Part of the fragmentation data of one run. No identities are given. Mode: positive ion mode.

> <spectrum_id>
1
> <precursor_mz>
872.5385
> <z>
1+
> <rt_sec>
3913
|| mass/charge || I(rel) [%] ||
|| 804.5489 || 3 ||
|| 746.4773 || 3 ||
|| 745.4778 || 13 ||
|| 622.4886 || 24 ||
|| 621.4847 || 100 ||
|| 599.5026 || 12 ||
|| 528.3475 || 4 ||
|| 504.3450 || 5 ||
|| 500.3131 || 10 ||
|| 476.3139 || 3 ||
|| 463.2224 || 3 ||
|| 339.2895 || 7 ||
|| 184.0737 || 2 ||
|| 146.9817 || 64 ||
|| 121.1013 || 3 ||
|| 104.1073 || 4 ||
|| 95.0859 || 4 ||
|| 93.0702 || 3 ||
|| 86.0969 || 40 ||
|| 81.0705 || 3 ||
|| 71.0736 || 3 ||
|| 67.0549 || 3 ||

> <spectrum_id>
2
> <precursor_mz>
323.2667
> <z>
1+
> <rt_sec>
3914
|| mass/charge || I(rel) [%] ||
|| 323.2652 || 13 ||
|| 308.2434 || 5 ||
|| 295.8368 || 4 ||
|| 294.8357 || 36 ||
|| 276.8248 || 2 ||
|| 264.8749 || 2 ||
|| 264.2298 || 4 ||
|| 263.2178 || 6 ||
|| 262.2141 || 100 ||
|| 250.8463 || 3 ||
|| 232.8352 || 6 ||
|| 101.0603 || 3 ||
|| 95.0859 || 2 ||
|| 59.0500 || 7 ||

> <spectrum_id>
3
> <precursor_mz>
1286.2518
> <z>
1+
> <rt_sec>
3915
|| mass/charge || I(rel) [%] ||
|| 659.7606 || 47 ||
|| 658.7635 || 17 ||
|| 657.7633 || 18 ||
|| 642.7509 || 10 ||
|| 641.7499 || 100 ||
|| 640.7531 || 36 ||
|| 639.7524 || 43 ||
|| 621.4845 || 17 ||
|| 615.7712 || 99 ||
|| 614.7745 || 31 ||
|| 613.7719 || 38 ||
|| 600.6876 || 9 ||
|| 574.6708 || 13 ||
|| 523.8479 || 22 ||
|| 522.8510 || 12 ||
|| 521.8492 || 34 ||
|| 520.8536 || 11 ||
|| 519.8520 || 34 ||
|| 517.8534 || 7 ||
|| 500.3135 || 12 ||
|| 146.9817 || 9 ||
|| 104.1073 || 9 ||

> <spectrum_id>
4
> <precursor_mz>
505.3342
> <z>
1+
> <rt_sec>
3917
|| mass/charge || I(rel) [%] ||
|| 505.3391 || 100 ||
|| 446.2748 || 9 ||
|| 445.2714 || 19 ||
|| 340.7986 || 1 ||
|| 184.0733 || 6 ||
|| 181.0259 || 6 ||
|| 163.0154 || 18 ||
|| 124.9999 || 12 ||
|| 109.1014 || 2 ||
|| 97.1016 || 2 ||
|| 95.0858 || 3 ||
|| 87.1002 || 4 ||
|| 86.0969 || 68 ||
|| 83.0860 || 2 ||
|| 81.0704 || 2 ||
|| 71.0736 || 3 ||
|| 69.0705 || 2 ||
|| 67.0549 || 2 ||

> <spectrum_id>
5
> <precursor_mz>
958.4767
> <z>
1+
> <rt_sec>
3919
|| mass/charge || I(rel) [%] ||
|| 804.5482 || 2 ||
|| 746.4794 || 2 ||
|| 745.4759 || 9 ||
|| 732.4572 || 3 ||
|| 622.4883 || 20 ||
|| 621.4847 || 100 ||
|| 600.5059 || 3 ||
|| 599.5027 || 15 ||
|| 504.3445 || 3 ||
|| 500.3141 || 4 ||
|| 476.3124 || 3 ||
|| 463.2217 || 4 ||
|| 339.2896 || 9 ||
|| 311.2576 || 4 ||
|| 184.0730 || 3 ||
|| 146.9817 || 65 ||
|| 109.1015 || 2 ||
|| 104.1074 || 4 ||
|| 95.0860 || 3 ||
|| 86.0969 || 36 ||
|| 81.0704 || 3 ||
|| 71.0735 || 3 ||

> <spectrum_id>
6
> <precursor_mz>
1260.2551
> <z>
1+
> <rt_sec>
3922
|| mass/charge || I(rel) [%] ||
|| 657.7633 || 47 ||
|| 656.7656 || 11 ||
|| 655.7661 || 13 ||
|| 640.7535 || 11 ||
|| 639.7523 || 100 ||
|| 638.7560 || 21 ||
|| 637.7537 || 27 ||
|| 622.4880 || 11 ||
|| 621.4845 || 19 ||
|| 613.7731 || 87 ||
|| 612.7751 || 20 ||
|| 611.7746 || 27 ||
|| 572.6738 || 11 ||
|| 521.8492 || 30 ||
|| 519.8518 || 32 ||
|| 517.8545 || 18 ||
|| 504.3452 || 28 ||
|| 500.3139 || 23 ||
|| 476.3138 || 31 ||
|| 184.0734 || 15 ||
|| 146.9819 || 19 ||
|| 104.1074 || 13 ||

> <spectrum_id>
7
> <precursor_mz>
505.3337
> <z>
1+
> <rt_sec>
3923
|| mass/charge || I(rel) [%] ||
|| 505.3392 || 100 ||
|| 446.2749 || 8 ||
|| 445.2717 || 17 ||
|| 338.8001 || 1 ||
|| 265.2518 || 1 ||
|| 184.0734 || 5 ||
|| 181.0260 || 5 ||
|| 163.0155 || 15 ||
|| 125.0000 || 10 ||
|| 121.1016 || 1 ||
|| 109.1015 || 2 ||
|| 97.1017 || 2 ||
|| 95.0859 || 3 ||
|| 87.1003 || 4 ||
|| 86.0970 || 58 ||
|| 83.0861 || 2 ||
|| 81.0705 || 2 ||
|| 71.0737 || 3 ||
|| 69.0705 || 2 ||
|| 67.0549 || 1 ||

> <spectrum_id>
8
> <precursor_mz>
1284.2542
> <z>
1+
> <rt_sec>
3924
|| mass/charge || I(rel) [%] ||
|| 657.7623 || 46 ||
|| 656.7664 || 9 ||
|| 655.7647 || 14 ||
|| 640.7527 || 9 ||
|| 639.7515 || 100 ||
|| 638.7557 || 21 ||
|| 637.7547 || 28 ||
|| 621.4860 || 8 ||
|| 614.7759 || 9 ||
|| 613.7730 || 85 ||
|| 612.7771 || 20 ||
|| 611.7742 || 28 ||
|| 572.6730 || 12 ||
|| 521.8495 || 28 ||
|| 520.8536 || 9 ||
|| 519.8516 || 34 ||
|| 517.8533 || 20 ||
|| 504.3444 || 11 ||
|| 500.3143 || 15 ||
|| 476.3138 || 9 ||
|| 184.0731 || 9 ||
|| 146.9816 || 13 ||

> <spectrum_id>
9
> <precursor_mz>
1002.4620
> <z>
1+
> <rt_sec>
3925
|| mass/charge || I(rel) [%] ||
|| 780.5522 || 3 ||
|| 721.4796 || 9 ||
|| 622.4920 || 3 ||
|| 621.4855 || 8 ||
|| 598.4893 || 9 ||
|| 597.4852 || 56 ||
|| 596.4710 || 3 ||
|| 595.4713 || 5 ||
|| 576.5074 || 4 ||
|| 575.5035 || 26 ||
|| 504.3444 || 3 ||
|| 500.3123 || 2 ||
|| 476.3147 || 4 ||
|| 467.2532 || 3 ||
|| 439.2220 || 5 ||
|| 184.0731 || 3 ||
|| 146.9817 || 100 ||
|| 104.1074 || 3 ||
|| 95.0859 || 4 ||
|| 86.0970 || 32 ||
|| 81.0703 || 3 ||
|| 71.0736 || 3 ||

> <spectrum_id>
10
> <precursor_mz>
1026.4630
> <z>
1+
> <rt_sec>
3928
|| mass/charge || I(rel) [%] ||
|| 745.4763 || 9 ||
|| 622.4881 || 19 ||
|| 621.4849 || 100 ||
|| 599.5026 || 12 ||
|| 597.4821 || 2 ||
|| 504.3428 || 5 ||
|| 500.3143 || 3 ||
|| 477.3190 || 3 ||
|| 476.3128 || 7 ||
|| 463.2209 || 3 ||
|| 339.2897 || 7 ||
|| 311.2585 || 3 ||
|| 184.0737 || 4 ||
|| 146.9818 || 66 ||
|| 121.1016 || 3 ||
|| 104.1075 || 2 ||
|| 95.0859 || 3 ||
|| 86.0969 || 31 ||
|| 81.0705 || 2 ||
|| 71.0737 || 3 ||

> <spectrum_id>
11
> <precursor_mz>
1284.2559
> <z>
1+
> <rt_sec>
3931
|| mass/charge || I(rel) [%] ||
|| 657.7625 || 43 ||
|| 656.7651 || 9 ||
|| 655.7655 || 13 ||
|| 640.7522 || 10 ||
|| 639.7517 || 100 ||
|| 638.7553 || 19 ||
|| 637.7543 || 28 ||
|| 614.7764 || 10 ||
|| 613.7730 || 88 ||
|| 612.7756 || 20 ||
|| 611.7740 || 29 ||
|| 572.6733 || 14 ||
|| 521.8491 || 27 ||
|| 520.8528 || 8 ||
|| 519.8520 || 35 ||
|| 517.8541 || 20 ||
|| 504.3443 || 9 ||
|| 500.3139 || 9 ||
|| 476.3141 || 9 ||
|| 184.0731 || 8 ||
|| 146.9818 || 15 ||
|| 104.1073 || 8 ||

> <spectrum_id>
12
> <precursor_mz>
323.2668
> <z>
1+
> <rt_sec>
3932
|| mass/charge || I(rel) [%] ||
|| 323.2656 || 15 ||
|| 308.2427 || 4 ||
|| 295.8367 || 4 ||
|| 294.8358 || 31 ||
|| 276.8253 || 2 ||
|| 264.2298 || 5 ||
|| 263.2177 || 7 ||
|| 262.2141 || 100 ||
|| 254.8826 || 2 ||
|| 250.8462 || 3 ||
|| 232.8355 || 5 ||
|| 95.0860 || 2 ||
|| 59.0499 || 6 ||

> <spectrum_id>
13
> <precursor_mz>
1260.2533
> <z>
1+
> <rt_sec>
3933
|| mass/charge || I(rel) [%] ||
|| 657.7623 || 48 ||
|| 656.7663 || 12 ||
|| 655.7646 || 14 ||
|| 640.7512 || 9 ||
|| 639.7516 || 100 ||
|| 638.7557 || 25 ||
|| 637.7543 || 30 ||
|| 621.4866 || 9 ||
|| 613.7729 || 93 ||
|| 612.7764 || 22 ||
|| 611.7738 || 30 ||
|| 572.6730 || 14 ||
|| 521.8491 || 32 ||
|| 520.8534 || 9 ||
|| 519.8515 || 37 ||
|| 517.8535 || 21 ||
|| 504.3439 || 16 ||
|| 477.3179 || 8 ||
|| 476.3134 || 23 ||
|| 184.0733 || 9 ||
|| 146.9817 || 13 ||
|| 104.1073 || 9 ||

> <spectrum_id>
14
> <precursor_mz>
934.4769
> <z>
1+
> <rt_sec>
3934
|| mass/charge || I(rel) [%] ||
|| 722.4731 || 3 ||
|| 721.4760 || 10 ||
|| 622.4866 || 4 ||
|| 621.4865 || 9 ||
|| 598.4894 || 11 ||
|| 597.4852 || 56 ||
|| 590.8113 || 3 ||
|| 576.5070 || 6 ||
|| 575.5031 || 24 ||
|| 506.2987 || 5 ||
|| 505.7979 || 8 ||
|| 505.2998 || 11 ||
|| 504.8036 || 8 ||
|| 476.3169 || 5 ||
|| 439.2236 || 5 ||
|| 184.0737 || 4 ||
|| 146.9817 || 100 ||
|| 104.1075 || 4 ||
|| 95.0859 || 4 ||
|| 86.0970 || 39 ||
|| 83.0859 || 3 ||
|| 81.0705 || 5 ||

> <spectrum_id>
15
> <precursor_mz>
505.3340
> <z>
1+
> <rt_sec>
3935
|| mass/charge || I(rel) [%] ||
|| 505.3383 || 100 ||
|| 446.2748 || 7 ||
|| 445.2713 || 15 ||
|| 340.7978 || 1 ||
|| 338.8027 || 1 ||
|| 265.2531 || 1 ||
|| 184.0735 || 4 ||
|| 181.0259 || 5 ||
|| 163.0154 || 13 ||
|| 125.0000 || 9 ||
|| 109.1014 || 1 ||
|| 97.1016 || 1 ||
|| 95.0859 || 3 ||
|| 87.1002 || 4 ||
|| 86.0969 || 51 ||
|| 83.0860 || 2 ||
|| 81.0705 || 2 ||
|| 71.0736 || 2 ||
|| 69.0705 || 2 ||
|| 67.0550 || 1 ||

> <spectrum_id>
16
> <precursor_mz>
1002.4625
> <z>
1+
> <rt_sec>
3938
|| mass/charge || I(rel) [%] ||
|| 780.5518 || 4 ||
|| 721.4764 || 10 ||
|| 621.4903 || 3 ||
|| 598.4888 || 11 ||
|| 597.4855 || 58 ||
|| 595.4708 || 4 ||
|| 576.5068 || 6 ||
|| 575.5039 || 28 ||
|| 504.3489 || 3 ||
|| 476.3124 || 4 ||
|| 467.2531 || 2 ||
|| 439.2232 || 4 ||
|| 237.2218 || 2 ||
|| 184.0735 || 4 ||
|| 146.9818 || 100 ||
|| 109.1016 || 2 ||
|| 95.0860 || 3 ||
|| 86.0970 || 32 ||
|| 83.0861 || 3 ||
|| 81.0703 || 3 ||
|| 71.0737 || 3 ||

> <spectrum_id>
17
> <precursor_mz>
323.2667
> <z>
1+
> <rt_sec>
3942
|| mass/charge || I(rel) [%] ||
|| 323.2657 || 14 ||
|| 308.2426 || 5 ||
|| 295.8356 || 5 ||
|| 294.8357 || 34 ||
|| 276.8240 || 2 ||
|| 264.2299 || 5 ||
|| 263.2177 || 8 ||
|| 262.2142 || 100 ||
|| 250.8449 || 3 ||
|| 249.2069 || 2 ||
|| 232.8353 || 5 ||
|| 109.0498 || 2 ||
|| 101.0599 || 2 ||
|| 59.0500 || 6 ||
|| 57.0706 || 3 ||

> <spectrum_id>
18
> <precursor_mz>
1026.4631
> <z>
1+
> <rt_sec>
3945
|| mass/charge || I(rel) [%] ||
|| 804.5463 || 3 ||
|| 745.4796 || 8 ||
|| 622.4872 || 19 ||
|| 621.4850 || 100 ||
|| 599.5034 || 14 ||
|| 597.4828 || 3 ||
|| 504.3420 || 6 ||
|| 500.3120 || 3 ||
|| 476.3143 || 7 ||
|| 463.2209 || 4 ||
|| 339.2897 || 7 ||
|| 311.2585 || 3 ||
|| 184.0735 || 5 ||
|| 146.9818 || 66 ||
|| 107.0861 || 2 ||
|| 104.1073 || 3 ||
|| 95.0859 || 3 ||
|| 86.0970 || 35 ||
|| 81.0704 || 3 ||
|| 71.0736 || 4 ||

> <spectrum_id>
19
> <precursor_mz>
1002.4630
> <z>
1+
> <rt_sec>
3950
|| mass/charge || I(rel) [%] ||
|| 780.5454 || 4 ||
|| 722.4773 || 3 ||
|| 721.4805 || 10 ||
|| 621.4839 || 5 ||
|| 598.4881 || 10 ||
|| 597.4854 || 59 ||
|| 596.4716 || 3 ||
|| 595.4694 || 5 ||
|| 576.5062 || 6 ||
|| 575.5033 || 32 ||
|| 504.3454 || 3 ||
|| 476.3126 || 3 ||
|| 467.2528 || 3 ||
|| 439.2210 || 4 ||
|| 237.2212 || 2 ||
|| 184.0732 || 5 ||
|| 146.9818 || 100 ||
|| 95.0862 || 4 ||
|| 86.0970 || 32 ||
|| 83.0860 || 3 ||
|| 81.0704 || 4 ||
|| 71.0736 || 4 ||

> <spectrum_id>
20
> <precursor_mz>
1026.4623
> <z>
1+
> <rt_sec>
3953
|| mass/charge || I(rel) [%] ||
|| 745.4801 || 10 ||
|| 622.4880 || 19 ||
|| 621.4847 || 100 ||
|| 600.5031 || 3 ||
|| 599.5023 || 15 ||
|| 505.3457 || 3 ||
|| 504.3435 || 6 ||
|| 500.3146 || 3 ||
|| 476.3117 || 8 ||
|| 463.2204 || 3 ||
|| 339.2890 || 7 ||
|| 184.0736 || 4 ||
|| 146.9818 || 69 ||
|| 104.1075 || 3 ||
|| 95.0859 || 3 ||
|| 93.0702 || 3 ||
|| 86.0970 || 35 ||
|| 81.0703 || 3 ||
|| 71.0735 || 5 ||

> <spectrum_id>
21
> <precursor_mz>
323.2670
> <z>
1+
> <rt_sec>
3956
|| mass/charge || I(rel) [%] ||
|| 323.2653 || 13 ||
|| 308.2432 || 5 ||
|| 300.8684 || 3 ||
|| 295.8365 || 5 ||
|| 294.8357 || 32 ||
|| 276.8251 || 3 ||
|| 264.2288 || 4 ||
|| 263.2175 || 9 ||
|| 262.2140 || 100 ||
|| 250.8453 || 2 ||
|| 232.8354 || 5 ||
|| 101.0600 || 3 ||
|| 59.0500 || 5 ||

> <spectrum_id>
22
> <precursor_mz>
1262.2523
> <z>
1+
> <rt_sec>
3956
|| mass/charge || I(rel) [%] ||
|| 659.7603 || 49 ||
|| 658.7621 || 17 ||
|| 657.7640 || 17 ||
|| 643.7480 || 6 ||
|| 642.7507 || 10 ||
|| 641.7500 || 100 ||
|| 640.7539 || 36 ||
|| 639.7521 || 35 ||
|| 617.7756 || 6 ||
|| 616.7729 || 12 ||
|| 615.7711 || 88 ||
|| 614.7744 || 30 ||
|| 613.7714 || 37 ||
|| 600.6873 || 8 ||
|| 574.6703 || 12 ||
|| 523.8479 || 21 ||
|| 522.8521 || 10 ||
|| 521.8494 || 37 ||
|| 520.8538 || 9 ||
|| 519.8511 || 32 ||
|| 146.9818 || 11 ||
|| 104.1073 || 7 ||

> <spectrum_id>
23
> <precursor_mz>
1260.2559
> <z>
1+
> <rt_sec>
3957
|| mass/charge || I(rel) [%] ||
|| 657.7652 || 47 ||
|| 656.7690 || 10 ||
|| 655.7675 || 12 ||
|| 641.7517 || 7 ||
|| 640.7556 || 14 ||
|| 639.7543 || 100 ||
|| 638.7585 || 22 ||
|| 637.7566 || 24 ||
|| 615.7768 || 7 ||
|| 614.7784 || 11 ||
|| 613.7753 || 87 ||
|| 612.7789 || 18 ||
|| 611.7764 || 25 ||
|| 598.6934 || 8 ||
|| 572.6757 || 12 ||
|| 521.8514 || 30 ||
|| 520.8550 || 9 ||
|| 519.8539 || 34 ||
|| 517.8551 || 20 ||
|| 442.7703 || 6 ||
|| 146.9823 || 6 ||
|| 104.1078 || 7 ||

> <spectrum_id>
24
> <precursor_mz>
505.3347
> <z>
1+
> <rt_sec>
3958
|| mass/charge || I(rel) [%] ||
|| 505.3393 || 100 ||
|| 446.2765 || 5 ||
|| 445.2733 || 11 ||
|| 364.7804 || 1 ||
|| 342.7987 || 1 ||
|| 340.8004 || 2 ||
|| 338.8035 || 1 ||
|| 274.8725 || 1 ||
|| 184.0741 || 3 ||
|| 181.0266 || 4 ||
|| 163.0161 || 10 ||
|| 125.0004 || 7 ||
|| 109.1019 || 2 ||
|| 97.1018 || 1 ||
|| 95.0864 || 2 ||
|| 87.1005 || 2 ||
|| 86.0973 || 42 ||
|| 83.0863 || 2 ||
|| 81.0707 || 2 ||
|| 71.0740 || 2 ||
|| 69.0708 || 1 ||
|| 67.0552 || 1 ||

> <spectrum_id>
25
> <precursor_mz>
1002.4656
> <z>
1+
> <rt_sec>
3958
|| mass/charge || I(rel) [%] ||
|| 780.5455 || 3 ||
|| 732.4545 || 3 ||
|| 721.4754 || 9 ||
|| 621.4877 || 5 ||
|| 598.4905 || 9 ||
|| 597.4850 || 54 ||
|| 596.4716 || 3 ||
|| 595.4739 || 5 ||
|| 576.5062 || 4 ||
|| 575.5030 || 27 ||
|| 504.3452 || 3 ||
|| 476.3113 || 4 ||
|| 439.2234 || 3 ||
|| 184.0737 || 4 ||
|| 146.9817 || 100 ||
|| 104.1076 || 3 ||
|| 97.1017 || 4 ||
|| 95.0858 || 4 ||
|| 86.0969 || 34 ||
|| 83.0862 || 3 ||
|| 81.0706 || 3 ||
|| 71.0737 || 3 ||

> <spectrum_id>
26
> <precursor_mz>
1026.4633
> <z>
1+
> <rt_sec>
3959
|| mass/charge || I(rel) [%] ||
|| 746.4797 || 3 ||
|| 745.4769 || 7 ||
|| 732.4561 || 3 ||
|| 622.4897 || 21 ||
|| 621.4847 || 100 ||
|| 599.5032 || 10 ||
|| 504.3475 || 5 ||
|| 477.3216 || 3 ||
|| 476.3114 || 6 ||
|| 463.2214 || 3 ||
|| 339.2889 || 6 ||
|| 184.0739 || 5 ||
|| 146.9818 || 62 ||
|| 104.1077 || 3 ||
|| 95.0860 || 4 ||
|| 86.0970 || 32 ||
|| 81.0706 || 4 ||

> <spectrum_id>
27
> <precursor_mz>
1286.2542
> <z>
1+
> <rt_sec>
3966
|| mass/charge || I(rel) [%] ||
|| 659.7612 || 42 ||
|| 658.7634 || 18 ||
|| 657.7635 || 18 ||
|| 642.7510 || 9 ||
|| 641.7501 || 100 ||
|| 640.7535 || 35 ||
|| 639.7525 || 38 ||
|| 616.7770 || 7 ||
|| 615.7712 || 87 ||
|| 614.7742 || 31 ||
|| 613.7719 || 36 ||
|| 600.6884 || 7 ||
|| 574.6718 || 13 ||
|| 572.6760 || 8 ||
|| 523.8472 || 22 ||
|| 522.8499 || 10 ||
|| 521.8494 || 35 ||
|| 520.8530 || 10 ||
|| 519.8519 || 38 ||
|| 184.0730 || 7 ||
|| 146.9816 || 10 ||
|| 104.1072 || 7 ||

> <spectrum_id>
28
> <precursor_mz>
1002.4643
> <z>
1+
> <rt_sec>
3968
|| mass/charge || I(rel) [%] ||
|| 780.5429 || 3 ||
|| 732.4547 || 3 ||
|| 721.4796 || 12 ||
|| 621.4858 || 6 ||
|| 598.4898 || 10 ||
|| 597.4852 || 57 ||
|| 595.4702 || 8 ||
|| 579.7935 || 3 ||
|| 576.5065 || 5 ||
|| 575.5034 || 23 ||
|| 439.2237 || 3 ||
|| 184.0737 || 6 ||
|| 146.9818 || 100 ||
|| 104.1071 || 4 ||
|| 97.1017 || 3 ||
|| 95.0860 || 5 ||
|| 90.9772 || 3 ||
|| 86.0970 || 33 ||
|| 83.0861 || 4 ||
|| 81.0704 || 3 ||
|| 71.0736 || 3 ||

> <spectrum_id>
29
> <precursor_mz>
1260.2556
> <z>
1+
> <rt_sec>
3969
|| mass/charge || I(rel) [%] ||
|| 657.7629 || 48 ||
|| 656.7655 || 11 ||
|| 655.7640 || 13 ||
|| 641.7501 || 11 ||
|| 640.7532 || 13 ||
|| 639.7517 || 100 ||
|| 638.7557 || 24 ||
|| 637.7537 || 28 ||
|| 621.4865 || 6 ||
|| 615.7748 || 8 ||
|| 614.7737 || 10 ||
|| 613.7728 || 94 ||
|| 612.7754 || 18 ||
|| 611.7744 || 28 ||
|| 598.6907 || 7 ||
|| 572.6727 || 12 ||
|| 521.8489 || 31 ||
|| 520.8532 || 11 ||
|| 519.8511 || 38 ||
|| 517.8541 || 19 ||
|| 442.7658 || 7 ||
|| 146.9818 || 9 ||

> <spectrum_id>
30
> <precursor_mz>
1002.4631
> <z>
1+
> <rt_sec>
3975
|| mass/charge || I(rel) [%] ||
|| 732.4526 || 4 ||
|| 721.4769 || 10 ||
|| 690.4444 || 2 ||
|| 622.4879 || 4 ||
|| 621.4830 || 6 ||
|| 598.4879 || 11 ||
|| 597.4850 || 60 ||
|| 595.4653 || 7 ||
|| 576.5056 || 4 ||
|| 575.5040 || 29 ||
|| 500.3132 || 2 ||
|| 476.3122 || 4 ||
|| 439.2237 || 4 ||
|| 184.0727 || 8 ||
|| 146.9817 || 100 ||
|| 90.9772 || 2 ||
|| 86.0970 || 39 ||
|| 83.0861 || 3 ||
|| 81.0704 || 2 ||
|| 71.0736 || 4 ||

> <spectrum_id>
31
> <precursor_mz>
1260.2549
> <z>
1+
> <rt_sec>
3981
|| mass/charge || I(rel) [%] ||
|| 658.7659 || 6 ||
|| 657.7628 || 49 ||
|| 656.7662 || 12 ||
|| 655.7657 || 13 ||
|| 641.7495 || 8 ||
|| 640.7521 || 11 ||
|| 639.7515 || 100 ||
|| 638.7552 || 24 ||
|| 637.7536 || 29 ||
|| 615.7745 || 8 ||
|| 614.7770 || 9 ||
|| 613.7725 || 89 ||
|| 612.7765 || 21 ||
|| 611.7737 || 27 ||
|| 598.6893 || 7 ||
|| 572.6719 || 14 ||
|| 521.8490 || 30 ||
|| 520.8519 || 10 ||
|| 519.8516 || 35 ||
|| 518.8551 || 6 ||
|| 517.8529 || 17 ||
|| 146.9813 || 8 ||

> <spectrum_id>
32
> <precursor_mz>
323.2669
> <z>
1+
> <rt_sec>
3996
|| mass/charge || I(rel) [%] ||
|| 323.2653 || 14 ||
|| 308.2435 || 5 ||
|| 295.8361 || 4 ||
|| 294.8355 || 31 ||
|| 276.8248 || 3 ||
|| 264.2297 || 4 ||
|| 263.2174 || 8 ||
|| 262.2140 || 100 ||
|| 250.8457 || 3 ||
|| 239.0947 || 4 ||
|| 232.8354 || 5 ||
|| 59.0499 || 4 ||

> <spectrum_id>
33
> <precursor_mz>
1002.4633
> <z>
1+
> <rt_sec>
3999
|| mass/charge || I(rel) [%] ||
|| 780.5511 || 5 ||
|| 732.4515 || 2 ||
|| 721.4774 || 11 ||
|| 690.4427 || 3 ||
|| 598.4895 || 13 ||
|| 597.4851 || 77 ||
|| 595.4671 || 4 ||
|| 579.7900 || 2 ||
|| 576.5050 || 5 ||
|| 575.5031 || 28 ||
|| 502.3289 || 2 ||
|| 465.2379 || 3 ||
|| 311.2577 || 3 ||
|| 184.0735 || 6 ||
|| 146.9817 || 100 ||
|| 104.1074 || 2 ||
|| 95.0860 || 4 ||
|| 90.9771 || 3 ||
|| 86.0969 || 34 ||
|| 81.0704 || 3 ||
|| 71.0861 || 2 ||
|| 71.0736 || 4 ||

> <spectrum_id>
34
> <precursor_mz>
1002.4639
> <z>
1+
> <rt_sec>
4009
|| mass/charge || I(rel) [%] ||
|| 780.5457 || 4 ||
|| 721.4772 || 14 ||
|| 690.4466 || 3 ||
|| 598.4874 || 14 ||
|| 597.4851 || 78 ||
|| 595.4675 || 3 ||
|| 576.5059 || 4 ||
|| 575.5035 || 29 ||
|| 465.2399 || 3 ||
|| 313.2744 || 4 ||
|| 311.2583 || 3 ||
|| 184.0730 || 7 ||
|| 146.9816 || 100 ||
|| 95.0860 || 4 ||
|| 86.0969 || 34 ||
|| 81.0705 || 4 ||
|| 71.0736 || 4 ||

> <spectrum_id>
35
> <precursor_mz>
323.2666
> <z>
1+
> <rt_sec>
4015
|| mass/charge || I(rel) [%] ||
|| 323.2655 || 15 ||
|| 308.2425 || 5 ||
|| 295.8366 || 4 ||
|| 294.8358 || 27 ||
|| 276.8250 || 3 ||
|| 269.8930 || 2 ||
|| 264.2295 || 4 ||
|| 263.2174 || 7 ||
|| 262.2141 || 100 ||
|| 250.8456 || 2 ||
|| 232.8352 || 5 ||
|| 82.0269 || 2 ||
|| 59.0499 || 4 ||

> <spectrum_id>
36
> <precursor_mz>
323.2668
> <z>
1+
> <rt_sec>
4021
|| mass/charge || I(rel) [%] ||
|| 323.2658 || 15 ||
|| 308.2437 || 4 ||
|| 295.8369 || 3 ||
|| 294.8355 || 24 ||
|| 276.8252 || 2 ||
|| 264.2294 || 4 ||
|| 263.2181 || 8 ||
|| 262.2141 || 100 ||
|| 250.8466 || 2 ||
|| 232.8344 || 5 ||
|| 136.0726 || 2 ||
|| 59.0499 || 5 ||

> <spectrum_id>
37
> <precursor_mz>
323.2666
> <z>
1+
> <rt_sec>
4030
|| mass/charge || I(rel) [%] ||
|| 323.2654 || 15 ||
|| 308.2436 || 5 ||
|| 295.8368 || 4 ||
|| 294.8357 || 25 ||
|| 264.2295 || 4 ||
|| 263.2174 || 8 ||
|| 262.2141 || 100 ||
|| 232.8350 || 4 ||
|| 136.0733 || 2 ||
|| 101.0599 || 2 ||
|| 67.0464 || 3 ||
|| 59.0499 || 5 ||

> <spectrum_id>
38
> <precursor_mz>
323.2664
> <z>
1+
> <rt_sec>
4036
|| mass/charge || I(rel) [%] ||
|| 323.2654 || 14 ||
|| 308.2431 || 5 ||
|| 295.8374 || 3 ||
|| 294.8359 || 25 ||
|| 276.8245 || 3 ||
|| 264.2298 || 4 ||
|| 263.2175 || 9 ||
|| 262.2141 || 100 ||
|| 250.8844 || 2 ||
|| 232.8359 || 4 ||
|| 101.0599 || 2 ||
|| 67.0469 || 3 ||
|| 59.0499 || 5 ||

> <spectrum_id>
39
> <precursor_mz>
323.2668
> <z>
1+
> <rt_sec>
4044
|| mass/charge || I(rel) [%] ||
|| 323.2655 || 15 ||
|| 308.2431 || 5 ||
|| 295.8374 || 3 ||
|| 294.8355 || 26 ||
|| 264.2303 || 3 ||
|| 263.2177 || 8 ||
|| 262.2140 || 100 ||
|| 250.8462 || 2 ||
|| 232.8351 || 5 ||
|| 101.0599 || 2 ||
|| 82.0268 || 2 ||
|| 59.0499 || 5 ||

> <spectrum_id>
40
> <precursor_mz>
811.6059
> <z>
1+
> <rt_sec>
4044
|| mass/charge || I(rel) [%] ||
|| 186.0775 || 3 ||
|| 185.0769 || 11 ||
|| 184.0733 || 100 ||
|| 146.9818 || 4 ||
|| 125.0000 || 3 ||
|| 104.1073 || 3 ||
|| 86.0969 || 13 ||

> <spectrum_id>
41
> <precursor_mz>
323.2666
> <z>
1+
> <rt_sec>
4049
|| mass/charge || I(rel) [%] ||
|| 323.2655 || 13 ||
|| 308.2433 || 5 ||
|| 295.8360 || 2 ||
|| 294.8358 || 21 ||
|| 264.2292 || 3 ||
|| 263.2172 || 8 ||
|| 262.2141 || 100 ||
|| 232.8359 || 3 ||
|| 59.0499 || 4 ||

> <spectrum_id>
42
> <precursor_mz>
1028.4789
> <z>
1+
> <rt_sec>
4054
|| mass/charge || I(rel) [%] ||
|| 806.5601 || 3 ||
|| 747.4929 || 10 ||
|| 681.4771 || 5 ||
|| 624.5037 || 18 ||
|| 623.5004 || 100 ||
|| 622.4888 || 2 ||
|| 621.4846 || 5 ||
|| 602.5222 || 4 ||
|| 601.5186 || 24 ||
|| 535.5081 || 3 ||
|| 493.2692 || 5 ||
|| 339.2890 || 2 ||
|| 311.2581 || 11 ||
|| 184.0733 || 8 ||
|| 146.9817 || 99 ||
|| 104.1074 || 4 ||
|| 97.1016 || 3 ||
|| 95.0861 || 3 ||
|| 86.0970 || 45 ||
|| 85.1017 || 3 ||
|| 83.0862 || 3 ||
|| 81.0706 || 3 ||

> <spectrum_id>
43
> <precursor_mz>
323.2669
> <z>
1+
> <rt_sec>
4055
|| mass/charge || I(rel) [%] ||
|| 323.2660 || 14 ||
|| 308.2430 || 5 ||
|| 295.8379 || 3 ||
|| 294.8356 || 21 ||
|| 264.2299 || 4 ||
|| 263.2175 || 8 ||
|| 262.2141 || 100 ||
|| 232.8352 || 3 ||
|| 67.0946 || 2 ||
|| 59.0499 || 4 ||

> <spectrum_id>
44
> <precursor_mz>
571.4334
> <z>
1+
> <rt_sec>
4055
|| mass/charge || I(rel) [%] ||
|| 571.4328 || 9 ||
|| 487.3715 || 17 ||
|| 486.3681 || 100 ||
|| 472.3484 || 4 ||
|| 471.3446 || 31 ||
|| 175.0729 || 4 ||

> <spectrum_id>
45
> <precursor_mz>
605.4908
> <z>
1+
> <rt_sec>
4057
|| mass/charge || I(rel) [%] ||
|| 605.4911 || 100 ||
|| 574.4651 || 7 ||
|| 573.4644 || 49 ||
|| 572.3083 || 2 ||
|| 449.9032 || 1 ||
|| 212.0285 || 1 ||
|| 191.9207 || 1 ||
|| 184.0735 || 6 ||
|| 163.1465 || 1 ||
|| 122.8299 || 2 ||
|| 104.1076 || 2 ||
|| 96.9230 || 1 ||
|| 90.9773 || 9 ||
|| 86.0970 || 6 ||
|| 71.0862 || 2 ||
|| 68.9069 || 1 ||
|| 67.0552 || 2 ||
|| 59.0498 || 6 ||
|| 57.0706 || 1 ||
|| 54.0353 || 1 ||

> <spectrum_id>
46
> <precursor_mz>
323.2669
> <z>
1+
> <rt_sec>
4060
|| mass/charge || I(rel) [%] ||
|| 323.2658 || 14 ||
|| 308.2430 || 5 ||
|| 295.8375 || 3 ||
|| 294.8358 || 19 ||
|| 276.8242 || 2 ||
|| 264.2295 || 4 ||
|| 263.2174 || 7 ||
|| 262.2141 || 100 ||
|| 232.8350 || 3 ||
|| 101.0601 || 2 ||
|| 59.0500 || 3 ||

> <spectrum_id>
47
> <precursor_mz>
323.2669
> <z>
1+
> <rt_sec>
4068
|| mass/charge || I(rel) [%] ||
|| 323.2659 || 15 ||
|| 308.2435 || 5 ||
|| 295.8365 || 3 ||
|| 294.8360 || 19 ||
|| 264.2292 || 4 ||
|| 263.2176 || 7 ||
|| 262.2142 || 100 ||
|| 232.8352 || 3 ||
|| 59.0500 || 3 ||

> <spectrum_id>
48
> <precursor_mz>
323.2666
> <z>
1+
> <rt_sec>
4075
|| mass/charge || I(rel) [%] ||
|| 323.2655 || 15 ||
|| 308.2434 || 5 ||
|| 295.8370 || 3 ||
|| 294.8357 || 20 ||
|| 264.2292 || 4 ||
|| 263.2175 || 7 ||
|| 262.2140 || 100 ||
|| 232.8349 || 3 ||
|| 82.0269 || 2 ||
|| 59.0499 || 3 ||

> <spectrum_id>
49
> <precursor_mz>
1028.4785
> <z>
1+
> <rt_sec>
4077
|| mass/charge || I(rel) [%] ||
|| 806.5674 || 3 ||
|| 748.4989 || 3 ||
|| 747.4938 || 11 ||
|| 731.5014 || 2 ||
|| 624.5035 || 18 ||
|| 623.5004 || 100 ||
|| 621.4827 || 3 ||
|| 602.5238 || 6 ||
|| 601.5184 || 24 ||
|| 491.2549 || 3 ||
|| 478.3254 || 2 ||
|| 313.2733 || 2 ||
|| 311.2581 || 2 ||
|| 184.0732 || 6 ||
|| 146.9817 || 98 ||
|| 104.1072 || 3 ||
|| 97.1015 || 2 ||
|| 95.0860 || 3 ||
|| 86.0970 || 34 ||
|| 85.1014 || 2 ||
|| 83.0860 || 2 ||
|| 81.0706 || 3 ||

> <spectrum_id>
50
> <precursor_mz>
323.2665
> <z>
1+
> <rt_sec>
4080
|| mass/charge || I(rel) [%] ||
|| 323.2655 || 15 ||
|| 308.2432 || 5 ||
|| 295.8370 || 3 ||
|| 294.8358 || 19 ||
|| 264.2291 || 4 ||
|| 263.2178 || 8 ||
|| 262.2141 || 100 ||
|| 232.8353 || 3 ||
|| 59.0499 || 3 ||

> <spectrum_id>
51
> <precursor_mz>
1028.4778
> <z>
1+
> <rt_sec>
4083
|| mass/charge || I(rel) [%] ||
|| 747.4920 || 10 ||
|| 734.4716 || 2 ||
|| 624.5053 || 16 ||
|| 623.5004 || 100 ||
|| 621.4833 || 3 ||
|| 602.5222 || 3 ||
|| 601.5189 || 22 ||
|| 491.2540 || 4 ||
|| 313.2741 || 3 ||
|| 311.2593 || 3 ||
|| 184.0736 || 6 ||
|| 146.9817 || 87 ||
|| 109.1015 || 3 ||
|| 95.0860 || 3 ||
|| 86.0969 || 35 ||
|| 83.0861 || 3 ||
|| 81.0705 || 3 ||

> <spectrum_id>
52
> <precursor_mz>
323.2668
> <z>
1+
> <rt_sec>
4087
|| mass/charge || I(rel) [%] ||
|| 323.2659 || 14 ||
|| 308.2438 || 4 ||
|| 295.8368 || 2 ||
|| 294.8355 || 18 ||
|| 264.2299 || 4 ||
|| 263.2176 || 8 ||
|| 262.2140 || 100 ||
|| 232.8349 || 3 ||
|| 59.0499 || 3 ||

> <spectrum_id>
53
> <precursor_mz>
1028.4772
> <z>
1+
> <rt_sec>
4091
|| mass/charge || I(rel) [%] ||
|| 806.5699 || 3 ||
|| 747.4933 || 11 ||
|| 734.4653 || 2 ||
|| 624.5040 || 19 ||
|| 623.4999 || 98 ||
|| 622.4907 || 3 ||
|| 621.4885 || 5 ||
|| 602.5198 || 5 ||
|| 601.5187 || 21 ||
|| 491.2491 || 5 ||
|| 313.2738 || 3 ||
|| 288.9221 || 3 ||
|| 184.0733 || 7 ||
|| 146.9817 || 100 ||
|| 121.1013 || 2 ||
|| 104.1073 || 3 ||
|| 97.1015 || 3 ||
|| 95.0860 || 4 ||
|| 86.0969 || 42 ||
|| 83.0859 || 3 ||

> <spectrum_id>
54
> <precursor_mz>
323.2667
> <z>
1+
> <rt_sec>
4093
|| mass/charge || I(rel) [%] ||
|| 323.2656 || 15 ||
|| 308.2426 || 4 ||
|| 294.8355 || 18 ||
|| 264.2301 || 3 ||
|| 263.2177 || 8 ||
|| 262.2140 || 100 ||
|| 232.8349 || 3 ||
|| 82.0268 || 2 ||
|| 59.0499 || 4 ||

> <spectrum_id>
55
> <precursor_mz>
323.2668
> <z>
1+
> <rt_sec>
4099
|| mass/charge || I(rel) [%] ||
|| 323.2656 || 14 ||
|| 308.2428 || 5 ||
|| 294.8355 || 16 ||
|| 264.2294 || 4 ||
|| 263.2175 || 9 ||
|| 262.2140 || 100 ||
|| 232.8356 || 3 ||
|| 82.0268 || 2 ||
|| 59.0500 || 3 ||

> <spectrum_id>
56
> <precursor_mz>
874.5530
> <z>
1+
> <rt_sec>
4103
|| mass/charge || I(rel) [%] ||
|| 806.5662 || 6 ||
|| 748.4970 || 2 ||
|| 747.4932 || 12 ||
|| 649.5154 || 2 ||
|| 624.5042 || 16 ||
|| 623.5002 || 100 ||
|| 601.5175 || 13 ||
|| 528.3431 || 6 ||
|| 491.2581 || 4 ||
|| 478.3297 || 3 ||
|| 313.2734 || 8 ||
|| 184.0734 || 3 ||
|| 146.9817 || 70 ||
|| 104.1074 || 3 ||
|| 97.1016 || 3 ||
|| 95.0859 || 4 ||
|| 86.0969 || 39 ||
|| 83.0860 || 3 ||
|| 81.0704 || 3 ||
|| 71.0862 || 3 ||
|| 71.0736 || 3 ||
|| 69.0705 || 3 ||

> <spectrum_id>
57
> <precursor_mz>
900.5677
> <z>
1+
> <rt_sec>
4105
|| mass/charge || I(rel) [%] ||
|| 832.5812 || 5 ||
|| 774.5146 || 4 ||
|| 773.5087 || 15 ||
|| 650.5194 || 23 ||
|| 649.5159 || 99 ||
|| 628.5392 || 4 ||
|| 627.5345 || 22 ||
|| 624.5032 || 3 ||
|| 623.4993 || 7 ||
|| 528.3437 || 6 ||
|| 504.3438 || 3 ||
|| 491.2517 || 4 ||
|| 184.0735 || 4 ||
|| 146.9817 || 100 ||
|| 109.1014 || 3 ||
|| 104.1074 || 4 ||
|| 95.0861 || 5 ||
|| 86.0969 || 48 ||
|| 83.0859 || 3 ||
|| 81.0703 || 4 ||
|| 71.0860 || 3 ||
|| 71.0734 || 4 ||

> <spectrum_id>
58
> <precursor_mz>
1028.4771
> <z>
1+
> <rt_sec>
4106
|| mass/charge || I(rel) [%] ||
|| 806.5613 || 2 ||
|| 748.4978 || 2 ||
|| 747.4923 || 10 ||
|| 649.5251 || 3 ||
|| 624.5036 || 22 ||
|| 623.5002 || 100 ||
|| 602.5190 || 3 ||
|| 601.5192 || 16 ||
|| 528.3467 || 3 ||
|| 491.2521 || 5 ||
|| 313.2729 || 10 ||
|| 184.0732 || 4 ||
|| 146.9817 || 74 ||
|| 95.0860 || 2 ||
|| 86.0969 || 32 ||
|| 81.0705 || 2 ||

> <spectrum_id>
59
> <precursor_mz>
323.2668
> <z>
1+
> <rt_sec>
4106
|| mass/charge || I(rel) [%] ||
|| 323.2663 || 14 ||
|| 308.2429 || 5 ||
|| 294.8355 || 17 ||
|| 264.2298 || 4 ||
|| 263.2175 || 7 ||
|| 262.2139 || 100 ||
|| 232.8349 || 3 ||
|| 82.0267 || 2 ||
|| 59.0491 || 3 ||

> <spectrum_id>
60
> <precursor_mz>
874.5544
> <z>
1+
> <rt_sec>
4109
|| mass/charge || I(rel) [%] ||
|| 806.5577 || 3 ||
|| 748.4929 || 3 ||
|| 747.4940 || 13 ||
|| 624.5034 || 18 ||
|| 623.5004 || 100 ||
|| 602.5233 || 3 ||
|| 601.5192 || 13 ||
|| 528.3462 || 5 ||
|| 491.2541 || 4 ||
|| 478.3295 || 2 ||
|| 313.2734 || 9 ||
|| 184.0738 || 3 ||
|| 146.9817 || 61 ||
|| 104.1073 || 3 ||
|| 95.0859 || 2 ||
|| 86.0969 || 33 ||
|| 83.0859 || 3 ||
|| 81.0703 || 2 ||
|| 71.0861 || 2 ||
|| 71.0736 || 2 ||
|| 69.0705 || 2 ||
|| 66.9383 || 2 ||

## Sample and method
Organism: Bathymodiolus gladius
Acquired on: Q Exactive
Preparation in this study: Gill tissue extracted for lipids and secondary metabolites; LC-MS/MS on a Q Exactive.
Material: gill tissue
Project: Bathymodiolus comp
Accession: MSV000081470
